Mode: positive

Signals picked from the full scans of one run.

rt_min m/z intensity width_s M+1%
15.35 674.647 6.8e1 6 -
15.35 494.801 5.9e1 10 -
15.35 610.517 5.1e1 8 -
15.35 616.449 4.8e1 7 -
15.35 256.912 3.5e1 6 -
15.36 243.884 1.3e2 38 -
15.36 110.019 7.3e1 47 -
15.36 101.011 5.4e1 35 -
15.36 472.375 4.4e1 6 -
15.36 302.901 4.2e1 5 -
15.36 484.378 1.4e2 35 -
15.36 505.446 1.2e2 38 -
15.36 642.575 9.7e1 4 -
15.36 408.359 7.1e1 15 -
15.37 567.554 1.1e2 6 -
15.37 644.596 9.2e1 5 -
15.37 471.464 8.4e1 24 -
15.37 698.615 6.6e1 6 -
15.37 101.509 6.4e1 36 -
15.37 500.513 5.3e1 8 -
15.37 790.575 5.2e1 17 -
15.37 457.455 5.2e1 6 -
15.37 663.628 5.2e1 3 -
15.37 273.165 3.5e1 3 -
15.37 685.632 3.1e1 6 -
15.38 531.458 1.1e2 9 -
15.38 396.335 1.0e2 15 -
15.38 688.651 6.1e1 17 -
15.38 457.347 4.8e1 21 -
15.38 183.968 3.3e1 9 -
15.39 561.506 1.4e2 17 -
15.39 410.351 1.2e2 19 -
15.39 596.597 1.0e2 5 -
15.39 662.639 8.8e1 6 61
15.39 447.359 6.6e1 7 -
15.39 633.608 6.3e1 5 -
15.39 596.496 5.9e1 9 -
15.39 429.309 5.2e1 12 -
15.39 397.340 5.0e1 3 -
15.39 641.575 4.5e1 6 -
15.39 639.637 4.3e1 4 -
15.39 584.619 3.8e1 3 -
15.39 382.334 3.4e1 7 -
15.40 616.561 1.2e2 5 -
15.40 650.637 9.8e1 11 -
15.40 451.385 9.3e1 5 -
15.40 635.607 7.3e1 5 -
15.40 658.609 7.0e1 6 -
15.40 625.625 4.8e1 6 -
15.40 419.334 4.6e1 9 -
15.40 415.298 3.7e1 8 -
15.41 573.502 1.0e2 9 -
15.41 595.587 9.3e1 25 -
15.41 543.456 8.5e1 4 -
15.41 172.988 3.7e1 25 -
15.41 714.655 3.6e1 4 -
15.41 707.477 3.4e1 4 -
15.42 547.492 1.4e2 12 -
15.42 479.427 1.2e2 9 -
15.42 621.606 9.1e1 3 -
15.42 569.570 6.3e1 8 -
15.42 664.661 6.1e1 5 -
15.42 457.340 4.9e1 13 -
15.42 651.635 5.2e1 3 -
15.42 659.615 4.9e1 5 -
15.42 407.334 4.7e1 2 -
15.42 102.086 4.1e1 6 -
15.42 113.967 3.9e1 9 -
15.43 493.451 1.3e2 7 -
15.43 603.555 8.9e1 10 -
15.43 499.499 8.5e1 8 -
15.43 623.617 7.8e1 9 -
15.43 568.472 7.2e1 7 -
15.43 474.392 6.8e1 4 -
15.43 499.394 6.4e1 11 -
15.43 449.376 6.4e1 10 -
15.43 461.369 6.4e1 9 -
15.43 427.390 5.1e1 2 -
15.43 569.470 4.9e1 9 -
15.43 688.664 4.8e1 5 -
15.43 444.444 4.7e1 4 -
15.43 774.569 3.2e1 6 -
15.44 568.570 1.3e2 6 -
15.44 598.517 1.3e2 6 -
15.44 661.617 5.8e1 5 -
15.44 420.346 4.8e1 11 -
15.44 114.018 3.7e1 8 -
15.44 430.423 3.5e1 5 -
15.44 697.619 3.1e1 3 -
15.45 577.538 1.4e2 23 -
15.45 702.518 9.4e1 9 -
15.45 626.562 8.2e1 4 -
15.45 401.284 8.0e1 9 -
15.45 474.402 7.3e1 5 -
15.45 553.429 3.6e1 5 -
15.45 327.255 3.5e1 7 -
15.45 471.349 3.4e1 7 -
15.45 334.302 3.2e1 5 -
15.46 624.625 1.0e2 11 -
15.46 498.388 9.2e1 3 -
15.46 141.960 7.9e1 14 -
15.46 703.530 6.5e1 12 -
15.46 663.630 5.5e1 5 -
15.46 542.562 4.5e1 7 -
15.47 186.981 1.5e2 57 -
15.47 271.274 1.2e2 7 -
15.47 581.565 1.2e2 7 -
15.47 445.327 9.6e1 8 -
15.47 366.318 7.3e1 9 -
15.47 379.298 7.0e1 16 -
15.47 408.352 6.8e1 5 -
15.47 158.967 4.8e1 12 -
15.47 469.349 4.4e1 5 -
15.47 338.339 4.2e1 5 -
15.47 596.597 1.2e2 4 48
15.47 630.574 1.2e2 9 -
15.47 658.619 8.0e1 3 -
15.47 661.631 6.2e1 16 -
15.47 597.493 6.1e1 4 -
15.47 458.473 4.0e1 5 -
15.47 336.290 3.4e1 4 -
15.48 615.526 1.1e2 5 -
15.48 477.409 1.1e2 8 -
15.48 436.384 9.4e1 7 -
15.48 557.465 8.4e1 3 -
15.48 617.567 8.1e1 7 -
15.48 487.380 7.9e1 5 -
15.48 610.519 6.3e1 4 -
15.48 637.630 6.2e1 8 -
15.48 412.384 5.9e1 3 -
15.48 616.450 5.5e1 11 -
15.48 489.324 3.6e1 8 -
15.48 354.285 3.5e1 8 -
15.48 671.620 3.4e1 5 -
15.49 624.616 1.2e2 11 -
15.49 633.596 9.9e1 6 -
15.49 640.571 8.9e1 18 -
15.49 609.590 8.6e1 3 -
15.49 513.413 7.2e1 3 -
15.49 647.609 7.1e1 17 -
15.49 245.881 6.6e1 18 -
15.49 453.776 4.6e1 11 -
15.49 429.313 4.3e1 6 -
15.49 639.649 3.8e1 6 -
15.49 313.904 3.7e1 8 -
15.49 322.290 3.6e1 4 -
15.49 706.711 3.6e1 5 -
15.49 378.318 3.4e1 5 -
15.50 465.402 1.2e2 9 -
15.50 455.426 8.8e1 17 -
15.50 442.432 8.0e1 5 -
15.50 437.374 7.9e1 7 -
15.50 672.620 7.8e1 11 -
15.50 460.381 7.5e1 4 -
15.50 475.393 7.3e1 37 -
15.50 282.281 7.3e1 5 -
15.50 746.541 6.3e1 4 -
15.50 291.252 4.4e1 5 -
15.50 273.169 4.2e1 4 -
15.51 440.351 1.2e2 26 -
15.51 453.410 1.1e2 11 -
15.51 540.428 6.5e1 4 -
15.51 515.426 6.1e1 5 -
15.51 663.646 5.8e1 11 -
15.51 458.459 5.2e1 9 -
15.51 665.638 4.8e1 7 -
15.51 657.581 4.8e1 2 -
15.51 165.992 4.7e1 16 -
15.51 744.560 4.7e1 4 -
15.51 751.499 4.1e1 5 -
15.52 527.528 9.3e1 4 54
15.52 335.277 8.6e1 11 -
15.52 664.647 8.5e1 7 -
15.52 557.453 8.2e1 5 -
15.52 485.484 7.7e1 9 -
15.52 379.303 5.7e1 7 -
15.52 700.539 5.1e1 9 -
15.52 533.356 4.4e1 6 -
15.52 185.991 3.3e1 20 -
15.53 593.568 1.2e2 13 -
15.53 514.429 8.8e1 11 -
15.53 670.598 8.4e1 7 -
15.53 435.361 7.9e1 18 -
15.53 678.674 5.9e1 12 -
15.53 569.467 5.0e1 4 -
15.53 457.450 5.0e1 15 -
15.53 609.604 8.1e1 4 -
15.53 145.959 7.0e1 30 -
15.53 682.615 5.9e1 8 -
15.53 286.911 5.7e1 6 -
15.53 788.592 3.2e1 6 -
15.54 601.529 8.9e1 10 -
15.54 472.479 6.8e1 24 -
15.54 461.377 6.6e1 9 -
15.54 444.343 4.7e1 3 -
15.54 692.684 4.2e1 12 -
15.55 424.371 1.3e2 18 -
15.55 477.412 9.1e1 4 -
15.55 434.366 8.1e1 31 -
15.55 625.626 6.9e1 10 -
15.55 142.994 6.5e1 10 -
15.55 291.256 3.8e1 3 -
15.56 499.497 1.0e2 30 -
15.56 690.660 8.1e1 4 -
15.56 245.884 4.9e1 5 -
15.56 672.503 4.7e1 4 -
15.57 467.427 1.1e2 7 -
15.57 517.444 9.4e1 44 -
15.57 631.572 7.3e1 5 -
15.57 471.472 6.7e1 7 -
15.57 419.324 5.5e1 5 -
15.57 397.339 4.7e1 8 -
15.57 302.898 3.8e1 5 -
15.57 834.594 3.4e1 5 -
15.58 642.559 1.2e2 6 -
15.58 498.388 1.0e2 5 -
15.58 474.397 9.3e1 9 -
15.58 678.662 7.5e1 9 -
15.58 554.446 7.3e1 4 -
15.58 485.377 7.3e1 21 -
15.58 582.488 7.1e1 14 -
15.58 515.415 7.0e1 6 -
15.58 282.277 6.3e1 7 -
15.58 411.359 6.3e1 5 -
15.58 245.880 5.3e1 5 -
15.58 587.516 1.1e2 10 -
15.58 491.427 1.0e2 28 -
15.58 486.385 7.0e1 3 -
15.58 394.341 6.4e1 26 -
15.58 583.475 5.4e1 6 -
15.58 615.465 5.2e1 5 -
15.58 611.516 5.0e1 5 -
15.58 699.601 4.7e1 4 -
15.58 689.659 4.7e1 3 -
15.58 712.620 4.5e1 4 -
15.58 669.589 3.9e1 4 -
15.58 339.263 3.1e1 7 -
15.59 651.637 5.6e1 3 -
15.59 414.396 5.0e1 11 -
15.59 704.680 5.0e1 5 -
15.59 696.623 4.7e1 7 -
15.59 663.444 3.9e1 6 -
15.60 646.609 1.4e2 26 -
15.60 436.379 1.1e2 7 -
15.60 619.577 9.8e1 6 -
15.60 451.393 9.3e1 11 -
15.60 335.279 8.9e1 4 -
15.60 475.399 7.8e1 5 -
15.60 435.368 6.9e1 5 -
15.60 443.329 6.9e1 32 -
15.60 659.502 5.8e1 6 -
15.60 415.292 4.9e1 11 -
15.61 601.524 1.1e2 3 -
15.61 467.435 9.7e1 4 -
15.61 664.657 9.2e1 6 -
15.61 513.400 6.2e1 3 -
15.61 625.639 6.1e1 5 -
15.61 499.385 5.9e1 6 -
15.61 409.355 5.9e1 16 -
15.61 639.637 4.7e1 3 -
15.61 398.366 4.1e1 13 -
15.61 686.166 3.6e1 3 -
15.62 559.491 1.3e2 30 -
15.62 421.346 8.7e1 26 -
15.62 426.400 8.3e1 63 -
15.62 625.524 4.5e1 5 -
15.62 413.371 4.4e1 3 -
15.62 341.278 3.4e1 5 -
15.63 579.557 1.5e2 6 -
15.63 141.984 1.2e2 4 -
15.63 595.583 1.2e2 17 -
15.63 531.455 1.1e2 7 -
15.63 615.558 8.8e1 7 -
15.63 514.522 7.8e1 16 -
15.63 568.460 7.0e1 11 -
15.63 637.619 6.9e1 8 -
15.63 638.549 6.5e1 5 -
15.63 397.334 6.1e1 5 -
15.63 412.383 5.7e1 3 -
15.63 407.330 5.6e1 18 -
15.63 428.417 5.1e1 8 -
15.63 406.338 4.7e1 9 -
15.63 708.477 3.3e1 4 -
15.64 610.606 1.4e2 15 -
15.64 519.461 1.4e2 38 -
15.64 612.531 1.2e2 8 -
15.64 607.587 1.2e2 8 -
15.64 666.651 7.1e1 4 -
15.64 450.393 1.1e2 5 -
15.64 463.392 8.8e1 27 -
15.64 661.630 6.5e1 5 -
15.64 427.390 4.3e1 2 -
15.64 395.223 3.5e1 4 -
15.64 694.697 3.4e1 6 -
15.65 505.446 1.3e2 17 -
15.65 638.633 1.1e2 8 -
15.65 515.433 8.0e1 6 -
15.65 384.344 7.6e1 15 -
15.65 461.376 6.6e1 3 -
15.65 533.358 4.3e1 7 -
15.65 716.691 3.8e1 7 -
15.65 453.782 3.8e1 8 -
15.66 454.360 9.6e1 5 -
15.66 613.529 8.9e1 8 -
15.66 425.373 7.1e1 16 -
15.66 142.991 6.3e1 13 -
15.66 680.684 5.3e1 7 -
15.66 669.578 5.2e1 4 -
15.66 158.965 4.4e1 9 -
15.66 367.309 3.8e1 4 -
15.67 512.402 1.0e2 12 -
15.67 674.638 9.8e1 16 -
15.67 459.346 8.1e1 15 -
15.67 583.587 6.8e1 24 -
15.67 556.574 6.2e1 7 -
15.67 357.260 5.9e1 24 -
15.67 363.272 4.6e1 5 -
15.67 494.793 4.4e1 3 -
15.67 339.343 4.4e1 4 -
15.67 744.561 4.3e1 6 -
15.67 724.656 4.1e1 4 -
15.68 424.373 1.5e2 8 -
15.68 498.393 1.1e2 10 -
15.68 223.987 1.0e2 5 -
15.68 501.403 7.7e1 9 -
15.68 474.392 7.5e1 5 -
15.68 692.680 6.4e1 4 -
15.68 716.677 5.3e1 7 -
15.68 368.316 4.2e1 5 -
15.68 413.383 3.5e1 3 -
15.69 442.430 8.7e1 14 -
15.69 485.372 8.7e1 5 -
15.69 629.567 7.9e1 10 -
15.69 458.458 4.9e1 6 -
15.69 363.280 4.9e1 5 -
15.69 457.443 4.8e1 7 -
15.69 730.689 3.1e1 4 -
15.69 626.554 1.1e2 13 -
15.69 401.280 1.0e2 10 34
15.69 477.407 9.8e1 10 -
15.69 485.478 8.6e1 19 -
15.69 447.353 8.3e1 10 -
15.69 651.630 7.4e1 4 -
15.69 439.393 6.9e1 9 -
15.69 471.364 5.2e1 6 -
15.69 665.671 4.7e1 7 -
15.69 432.348 4.6e1 4 -
15.69 406.331 4.3e1 4 -
15.69 382.338 3.5e1 10 -
15.70 624.622 1.3e2 10 -
15.70 531.452 1.1e2 7 -
15.70 664.645 1.0e2 8 -
15.70 658.603 1.0e2 6 62
15.70 670.607 9.0e1 5 -
15.70 584.601 5.9e1 6 -
15.70 245.880 5.7e1 4 -
15.70 683.600 4.7e1 3 -
15.70 430.430 3.3e1 4 -
15.71 587.523 1.2e2 7 -
15.71 609.594 1.1e2 8 -
15.71 670.590 9.4e1 5 -
15.71 643.584 7.1e1 6 -
15.71 639.644 5.4e1 5 -
15.71 415.302 4.8e1 6 -
15.71 339.337 3.9e1 5 -
15.71 691.672 3.9e1 4 -
15.71 431.323 3.9e1 9 -
15.72 630.581 1.5e2 19 -
15.72 555.548 1.2e2 11 -
15.72 676.653 1.0e2 21 -
15.72 557.468 1.0e2 7 -
15.72 613.517 9.3e1 6 -
15.72 421.350 7.2e1 5 -
15.72 499.391 6.8e1 9 -
15.72 663.639 6.4e1 7 -
15.72 398.360 5.2e1 4 -
15.72 702.678 4.8e1 3 -
15.72 457.335 4.7e1 6 -
15.72 458.467 4.6e1 15 -
15.72 663.448 4.3e1 4 -
15.73 410.352 1.5e2 17 -
15.73 488.409 9.8e1 7 -
15.73 446.361 7.5e1 7 -
15.73 688.652 7.3e1 16 -
15.74 519.464 1.4e2 4 -
15.74 423.350 1.1e2 21 -
15.74 674.631 1.0e2 6 -
15.74 500.506 8.4e1 20 -
15.74 443.334 7.3e1 9 -
15.74 668.591 6.8e1 14 -
15.74 716.537 5.5e1 5 -
15.74 687.651 5.0e1 7 -
15.75 445.317 1.2e2 12 -
15.75 601.532 1.1e2 6 -
15.75 656.584 1.1e2 7 -
15.75 647.608 9.2e1 9 -
15.75 447.360 8.6e1 4 -
15.75 473.367 7.3e1 6 -
15.75 661.634 6.3e1 4 -
15.75 393.308 4.7e1 5 -
